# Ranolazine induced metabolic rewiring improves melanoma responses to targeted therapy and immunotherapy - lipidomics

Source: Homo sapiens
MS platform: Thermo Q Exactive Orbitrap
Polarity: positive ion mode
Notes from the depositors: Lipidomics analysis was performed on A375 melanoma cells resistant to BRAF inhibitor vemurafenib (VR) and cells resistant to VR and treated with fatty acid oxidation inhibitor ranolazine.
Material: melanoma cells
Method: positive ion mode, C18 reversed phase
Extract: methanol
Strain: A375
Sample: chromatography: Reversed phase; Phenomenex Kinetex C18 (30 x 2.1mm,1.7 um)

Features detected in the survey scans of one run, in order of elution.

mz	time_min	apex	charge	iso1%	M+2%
474.343	3.58	7.2e4	-	-	-
488.323	3.58	7.1e4	-	-	-
516.354	3.58	7.1e4	-	-	-
345.191	3.58	7.0e4	-	-	-
241.107	3.58	7.0e4	-	-	-
289.165	3.58	6.9e4	-	-	-
343.175	3.58	6.9e4	-	-	-
235.133	3.58	6.8e4	-	-	-
383.243	3.58	6.8e4	-	-	-
190.108	3.58	6.6e4	-	-	-
351.217	3.58	6.6e4	-	-	-
235.170	3.58	6.5e4	-	-	-
249.149	3.58	6.5e4	-	-	-
191.180	3.58	6.3e4	-	-	-
416.301	3.58	6.1e4	-	-	-
353.196	3.58	5.9e4	-	-	-
434.276	3.58	5.5e4	-	-	-
287.274	3.60	2.9e5	-	-	-
888.802	3.60	2.4e5	-	-	-
383.367	3.60	2.2e5	1	35	-
149.133	3.60	2.1e5	-	-	-
730.649	3.60	1.9e5	-	-	-
203.180	3.60	1.8e5	-	-	-
196.134	3.60	1.8e5	-	-	-
229.195	3.60	1.8e5	-	-	-
189.164	3.60	1.8e5	-	-	-
273.258	3.60	1.8e5	-	-	-
219.211	3.60	1.6e5	-	-	-
551.504	3.60	1.5e5	-	-	-
478.390	3.60	1.4e5	-	-	-
133.101	3.60	1.2e5	-	-	-
362.218	3.60	1.2e5	-	-	-
135.081	3.60	1.2e5	-	-	-
304.176	3.60	1.0e5	-	-	-
181.086	3.60	1.0e5	-	-	-
225.112	3.60	1.0e5	-	-	-
432.296	3.60	9.4e4	-	-	-
261.258	3.60	9.4e4	-	-	-
269.139	3.60	9.3e4	-	-	-
151.112	3.60	9.1e4	-	-	-
288.254	3.60	9.1e4	-	-	-
418.244	3.60	8.7e4	-	-	-
502.338	3.60	8.7e4	-	-	-
327.181	3.60	8.4e4	-	-	-
504.354	3.60	8.4e4	-	-	-
332.171	3.60	8.3e4	-	-	-
221.118	3.60	8.0e4	-	-	-
149.096	3.60	8.0e4	-	-	-
460.327	3.60	7.9e4	-	-	-
153.055	3.60	7.8e4	-	-	-
285.258	3.60	7.8e4	-	-	-
460.291	3.60	7.6e4	-	-	-
187.097	3.60	7.5e4	-	-	-
193.195	3.60	7.4e4	-	-	-
388.270	3.60	7.4e4	-	-	-
353.342	3.60	7.4e4	-	-	-
380.228	3.60	7.2e4	-	-	-
355.212	3.60	7.0e4	-	-	-
385.223	3.60	7.0e4	-	-	-
395.389	3.60	6.9e4	-	-	-
410.239	3.60	6.9e4	-	-	-
325.165	3.60	6.7e4	-	-	-
346.186	3.60	6.7e4	-	-	-
425.254	3.60	6.5e4	-	-	-
332.207	3.60	6.5e4	-	-	-
211.097	3.60	6.5e4	-	-	-
474.307	3.60	6.3e4	-	-	-
526.318	3.60	6.2e4	-	-	-
229.107	3.60	6.2e4	-	-	-
399.238	3.60	6.2e4	-	-	-
177.091	3.60	6.2e4	-	-	-
506.297	3.60	6.2e4	-	-	-
486.343	3.60	6.1e4	-	-	-
415.233	3.60	6.1e4	-	-	-
436.255	3.60	6.1e4	-	-	-
532.349	3.60	5.8e4	-	-	-
383.207	3.60	5.8e4	-	-	-
419.263	3.60	5.6e4	-	-	-
213.191	3.60	5.1e4	-	-	-
257.226	3.62	2.9e5	-	-	-
864.799	3.62	2.6e5	-	-	-
169.170	3.62	2.3e5	-	-	-
179.107	3.62	2.1e5	-	-	-
137.096	3.62	2.0e5	-	-	-
197.202	3.62	1.9e5	-	-	-
135.117	3.62	1.8e5	-	-	-
197.118	3.62	1.5e5	-	-	-
159.117	3.62	1.5e5	-	-	-
954.844	3.62	1.4e5	-	-	-
341.196	3.62	1.2e5	-	-	-
838.783	3.62	1.2e5	-	-	-
237.149	3.62	1.2e5	-	-	-
269.175	3.62	1.1e5	-	-	-
285.170	3.62	1.0e5	-	-	-
418.280	3.62	9.4e4	-	-	-
163.112	3.62	8.1e4	-	-	-
187.148	3.62	8.1e4	-	-	-
404.228	3.62	7.9e4	-	-	-
281.175	3.62	7.7e4	-	-	-
402.249	3.62	7.5e4	-	-	-
